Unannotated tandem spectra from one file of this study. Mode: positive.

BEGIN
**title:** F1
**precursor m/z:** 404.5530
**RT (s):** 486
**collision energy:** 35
                   MZ    Relative intensity
              134.062                   253
              135.070                    48
              180.069                   143
              224.035                    30
              225.038                    29
              228.018                    34
              228.032                    75
              244.019                    25
              302.043                    48
              315.010                    87
              315.034                   146
              316.015                    33
              316.039                    64
              323.042                    33
              324.039                   999
              325.017                    30
              325.042                    56
              335.076                    31
              335.102                    53
              360.071                    39
              361.082                    33
              364.063                    27
              382.041                    45
              382.074                    88
              383.073                    27
              384.098                    52
              385.069                    43
              385.101                    74
END

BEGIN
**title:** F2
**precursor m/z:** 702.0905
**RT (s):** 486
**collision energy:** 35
                   MZ    Relative intensity
              393.989                    70
              437.979                   183
              438.980                   661
              439.985                    77
              456.990                   544
              475.000                    56
              487.082                    67
              527.134                    61
              560.133                   272
              561.136                   309
              567.038                   201
              568.023                    56
              572.027                    73
              585.048                    93
              604.123                   402
              605.126                   939
              606.106                   324
              622.133                    54
              623.134                   149
              654.108                    91
              654.609                    58
              659.101                   330
              668.039                    93
              669.040                   104
              684.080                    62
              685.071                   503
              686.065                   999
              687.067                   149
END

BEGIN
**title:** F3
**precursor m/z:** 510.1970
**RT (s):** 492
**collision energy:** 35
                   MZ    Relative intensity
              331.056                    25
              331.082                    44
              334.150                   999
              412.051                    28
              413.057                    23
END

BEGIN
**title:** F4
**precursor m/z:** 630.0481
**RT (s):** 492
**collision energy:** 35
                   MZ    Relative intensity
              450.010                    78
              450.051                    81
              450.968                   253
              451.008                   341
              467.981                    77
              468.023                   126
              469.978                   622
              470.022                   926
              486.035                    42
              486.956                    80
              486.985                   999
              487.988                   130
              488.034                   197
              510.044                    45
              540.489                   127
              540.543                   171
              540.991                    67
              541.044                    87
              541.545                    52
              585.017                   144
              585.077                   215
              586.023                   432
              586.083                   614
              587.025                    69
              587.088                    85
              604.095                    54
              607.573                    39
              612.066                    94
END

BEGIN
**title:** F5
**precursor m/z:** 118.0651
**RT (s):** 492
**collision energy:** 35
                   MZ    Relative intensity
               76.937                   999
               89.027                   196
END

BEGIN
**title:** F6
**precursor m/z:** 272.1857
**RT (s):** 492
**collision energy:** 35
                   MZ    Relative intensity
               84.960                   251
              111.006                    23
              111.057                    22
              213.037                   999
              214.051                    76
END

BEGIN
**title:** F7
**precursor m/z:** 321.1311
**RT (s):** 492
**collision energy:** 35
                   MZ    Relative intensity
              118.067                   341
              176.111                   147
              202.052                    91
              203.008                   123
              203.998                   100
              204.015                   186
              218.015                    91
              221.019                    91
              225.090                   134
              232.036                   109
              233.075                    95
              264.049                    94
              265.027                   112
              265.046                   166
              277.084                   149
              277.104                   306
              279.978                   100
              279.998                   159
              283.037                    99
              283.058                   127
              292.986                   142
              293.005                   197
              293.021                   219
              294.034                   218
              294.053                   788
              294.074                   999
              309.053                    95
              310.057                   131
END

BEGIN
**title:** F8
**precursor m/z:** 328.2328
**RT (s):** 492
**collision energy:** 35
                   MZ    Relative intensity
              283.105                   999
              284.060                    22
              284.071                    24
              309.978                    73
END

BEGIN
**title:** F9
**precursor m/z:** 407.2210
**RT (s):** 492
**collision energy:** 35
                   MZ    Relative intensity
              125.098                    51
              130.088                    68
              143.109                    38
              144.104                   148
              162.115                    22
              227.133                   999
              228.122                    39
              228.137                    86
              231.032                    23
              272.193                    26
              278.150                    30
              286.209                    29
              302.151                    22
              320.199                   158
              331.106                    45
              331.131                    81
              346.189                    56
              346.216                    96
              348.132                    51
              348.159                    89
              349.195                    65
              364.034                    22
              364.063                    31
              382.043                    50
              382.075                    84
              390.104                   147
              390.136                    51
END

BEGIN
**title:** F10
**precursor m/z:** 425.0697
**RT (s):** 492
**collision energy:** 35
                   MZ    Relative intensity
              224.035                   999
              225.024                    25
              225.038                    66
              248.098                    20
              249.043                    26
              264.011                    28
              264.029                    56
              343.992                    38
              344.019                    65
              352.997                   114
              353.025                   192
              354.025                    36
              363.055                    27
END

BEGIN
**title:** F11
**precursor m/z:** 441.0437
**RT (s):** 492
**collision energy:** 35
                   MZ    Relative intensity
              224.020                    67
              224.035                   153
              239.993                   999
              240.997                    55
              241.013                   130
              265.039                    32
              265.057                    63
              265.111                    32
              293.053                    22
              359.964                    22
              359.992                    39
              368.999                    27
              381.075                    46
              381.107                    77
              397.042                    23
END

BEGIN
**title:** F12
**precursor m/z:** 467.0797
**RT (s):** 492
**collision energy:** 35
                   MZ    Relative intensity
              244.021                   275
              244.038                   562
              262.031                   162
              262.049                   331
              288.009                   446
              288.030                   867
              291.092                    59
              303.052                    62
              303.074                   116
              306.018                   119
              306.041                   999
              307.044                    56
              347.039                   100
              347.066                   767
              348.070                    65
              365.048                    75
              365.078                   128
              379.077                    83
              381.025                   139
              381.056                   232
              407.073                    67
              408.054                    51
              424.065                    60
              424.097                   216
              424.133                   252
              439.990                    50
              443.947                    88
              443.987                   136
END

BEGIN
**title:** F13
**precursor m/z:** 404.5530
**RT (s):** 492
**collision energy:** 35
                   MZ    Relative intensity
              134.062                   999
              135.070                   176
              180.059                   138
              180.069                   493
              224.035                   200
              225.038                   176
              228.018                   214
              228.032                   472
              229.038                   193
              229.053                   299
              262.033                   110
              302.043                   171
              315.010                   329
              315.034                   549
              316.015                   121
              316.039                   235
              323.042                   125
              325.042                   200
              335.076                   127
              335.102                   231
              360.070                   155
              361.082                   132
              382.040                   159
              382.074                   311
              383.073                   122
              384.067                   162
              385.069                   165
              385.101                   293
END

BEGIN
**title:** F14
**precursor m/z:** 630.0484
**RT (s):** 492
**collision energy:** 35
                   MZ    Relative intensity
              450.968                    36
              451.009                    47
              469.019                   999
              469.052                    57
              469.979                    81
              470.022                   120
              488.035                    26
              540.543                    24
              585.017                    27
              585.077                    40
              586.023                    48
              586.083                    65
END

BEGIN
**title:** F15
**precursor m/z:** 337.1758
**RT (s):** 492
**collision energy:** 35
                   MZ    Relative intensity
              130.088                    29
              144.104                    34
              148.078                   120
              177.077                    50
              185.048                    52
              190.090                    23
              195.089                    24
              278.110                   999
              279.094                    42
              279.113                    84
END

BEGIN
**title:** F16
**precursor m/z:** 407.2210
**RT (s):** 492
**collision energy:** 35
                   MZ    Relative intensity
              125.098                   280
              130.088                   389
              143.109                   185
              144.104                   810
              228.122                   196
              228.137                   427
              231.032                   394
              232.102                   210
              272.174                   336
              272.193                   672
              286.189                   397
              286.209                   773
              320.175                   449
              320.199                   833
              331.106                   247
              331.131                   438
              346.189                   327
              346.216                   572
              348.131                   290
              348.159                   522
              349.167                   190
              349.195                   690
              364.064                   242
              382.043                   534
              382.075                   887
              390.082                   185
              390.104                   999
              390.136                   213
END

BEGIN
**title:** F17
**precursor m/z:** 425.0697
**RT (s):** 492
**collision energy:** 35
                   MZ    Relative intensity
              225.024                   223
              225.038                   514
              248.098                   110
              248.134                    83
              249.043                   166
              249.079                   107
              264.011                   434
              264.029                    86
              265.033                   112
              295.137                   100
              319.063                    86
              336.079                    94
              337.080                    65
              343.992                   215
              344.019                   353
              345.020                    66
              352.997                   580
              353.025                   999
              353.996                   102
              354.025                   187
              362.031                    93
              363.027                    90
              363.055                   138
              381.064                   149
              381.088                    64
              406.109                    79
              407.043                    70
              407.073                   116
END

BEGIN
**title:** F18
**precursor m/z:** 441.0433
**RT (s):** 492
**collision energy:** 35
                   MZ    Relative intensity
              224.021                    31
              224.035                    71
              240.009                   999
              240.997                    23
              241.013                    57
              265.057                    32
              265.111                    27
              359.993                    22
              381.075                    26
              381.106                    44
END

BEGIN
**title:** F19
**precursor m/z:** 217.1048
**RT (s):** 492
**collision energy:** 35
                   MZ    Relative intensity
               84.081                   212
               91.054                   110
              126.091                   154
              130.050                   246
              135.117                    95
              143.070                    85
              144.081                   999
              155.070                   122
              166.007                   136
              171.092                   169
              172.076                   107
              173.107                   110
              176.972                   334
              176.987                   106
              189.023                   199
              189.091                    94
              189.102                   142
              194.011                   686
              194.983                   331
              194.998                   274
              198.113                   416
              198.149                   134
              199.087                   196
              199.109                   115
              200.128                   545
              201.024                   201
              210.044                   148
              212.984                   194
END

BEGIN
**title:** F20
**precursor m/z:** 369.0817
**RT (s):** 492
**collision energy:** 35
                   MZ    Relative intensity
              193.053                   999
              194.057                    62
              326.077                    26
              340.061                    27
END

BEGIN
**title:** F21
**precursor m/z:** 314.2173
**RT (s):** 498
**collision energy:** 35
                   MZ    Relative intensity
              283.185                   999
              284.168                    95
              284.189                    84
END

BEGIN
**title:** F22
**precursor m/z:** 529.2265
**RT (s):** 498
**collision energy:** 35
                   MZ    Relative intensity
              196.034                    34
              255.063                    37
              265.116                   657
              275.991                   149
              287.100                   999
              288.103                    90
              299.091                    38
              351.032                   305
              353.957                   582
              369.043                   160
              371.967                   140
              409.110                    42
              414.198                    93
              424.207                    56
              431.170                    55
              449.018                    94
              449.122                   501
              450.121                    79
              484.196                    31
              485.224                    70
              485.919                    44
              489.883                    64
              506.852                    89
              509.218                    59
              510.965                    34
              511.203                    68
              524.860                    35
END

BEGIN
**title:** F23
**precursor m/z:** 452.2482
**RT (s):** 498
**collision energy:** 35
                   MZ    Relative intensity
              159.116                   884
              187.101                   187
              187.111                   475
              276.092                   182
              276.130                   283
              300.179                   177
              300.201                   286
              359.181                   593
              359.210                   999
              359.683                   183
              359.712                   296
              361.231                   237
              393.690                   377
              393.723                   651
              394.224                   184
              407.989                   232
              408.023                   404
              425.997                   358
              426.034                   570
              431.995                   466
              432.033                   732
              433.996                   505
              434.033                   767
              434.125                   477
              434.164                   709
              434.997                   274
              435.036                   426
              443.259                   186
END

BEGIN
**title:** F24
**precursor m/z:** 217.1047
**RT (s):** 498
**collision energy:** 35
                   MZ    Relative intensity
               72.081                   123
               85.029                   999
              144.081                   457
              171.092                    87
              171.117                    79
              172.076                    96
              176.001                   531
              176.972                   603
              176.986                   111
              181.059                   117
              189.091                   139
              189.102                   376
              192.033                   149
              193.990                   107
              194.011                   285
              194.974                   375
              194.997                   277
              198.113                   198
              198.149                    94
              199.076                    87
              199.097                    98
              199.112                   178
              199.988                   127
              200.071                   127
              200.128                   112
              201.024                   106
              208.046                    84
              212.984                    95
END

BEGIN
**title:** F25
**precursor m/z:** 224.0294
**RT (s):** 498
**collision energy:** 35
                   MZ    Relative intensity
               93.057                    82
              109.076                   278
              114.066                   318
              121.028                    81
              164.070                    90
              177.091                    87
              177.139                   743
              178.097                   177
              178.142                   109
              180.040                   819
              181.042                   239
              182.962                    94
              195.122                   114
              196.097                   113
              196.108                    91
              197.128                   999
              200.972                   145
              205.085                   281
              205.122                   111
              206.081                   397
              206.092                   226
              206.103                   139
              206.117                   450
              206.998                   406
              207.065                   155
              207.076                   132
              207.101                    89
              207.113                   151
END

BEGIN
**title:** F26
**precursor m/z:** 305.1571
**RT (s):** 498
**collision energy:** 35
                   MZ    Relative intensity
              114.066                    58
              143.070                   101
              163.123                    66
              168.102                    72
              169.133                   254
              182.118                   190
              184.097                   215
              185.081                    74
              213.076                    89
              217.095                   135
              226.045                    86
              230.064                    59
              245.102                   196
              245.129                    60
              248.075                   153
              259.075                   999
              260.078                    66
              261.131                   146
              264.018                    70
              277.086                   323
              282.029                    64
              286.110                   170
              287.114                    65
              287.139                    67
              288.086                   210
              288.123                   132
              289.117                   132
              305.157                   290
END

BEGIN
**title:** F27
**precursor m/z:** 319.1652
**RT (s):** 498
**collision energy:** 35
                   MZ    Relative intensity
              130.067                   999
              131.070                   201
              144.104                    61
              176.064                    97
              177.077                   269
              260.081                   745
              262.105                    29
              297.002                    23
END

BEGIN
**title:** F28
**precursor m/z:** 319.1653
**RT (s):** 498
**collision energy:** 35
                   MZ    Relative intensity
              130.068                   999
              131.071                    67
              144.105                    52
              177.079                    72
              261.086                   118
              261.104                   120
              261.122                    65
              261.140                    53
END

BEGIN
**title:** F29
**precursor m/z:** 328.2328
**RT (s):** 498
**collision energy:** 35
                   MZ    Relative intensity
              121.103                    93
              133.088                    79
              149.098                   112
              152.073                   291
              167.110                   136
              210.996                   100
              211.008                   257
              223.009                    82
              223.023                   186
              248.135                    76
              251.134                   171
              269.145                   168
              271.029                   166
              271.049                   271
              272.027                   119
              272.046                   215
              284.166                   504
              284.187                   999
              284.984                   122
              285.004                   224
              310.026                   418
              310.049                   779
              310.079                   162
              310.102                   242
              311.029                    81
              311.052                   139
              311.119                   124
              311.157                   164
END

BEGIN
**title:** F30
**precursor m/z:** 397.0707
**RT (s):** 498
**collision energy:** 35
                   MZ    Relative intensity
              210.048                    49
              228.060                    68
              236.029                   175
              254.023                   600
              255.027                    34
              255.044                    79
              272.052                    65
              277.038                    35
              277.057                    71
              293.053                    39
              309.078                    33
              309.101                    42
              327.087                   999
              328.090                   122
              328.115                    54
              345.096                   217
              346.127                    48
              354.068                    53
              354.096                    90
              358.072                    54
              368.141                    41
              371.074                    81
              372.077                    37
              372.108                    70
              379.042                    47
              379.073                    79
              394.088                    36
              394.121                    61
END
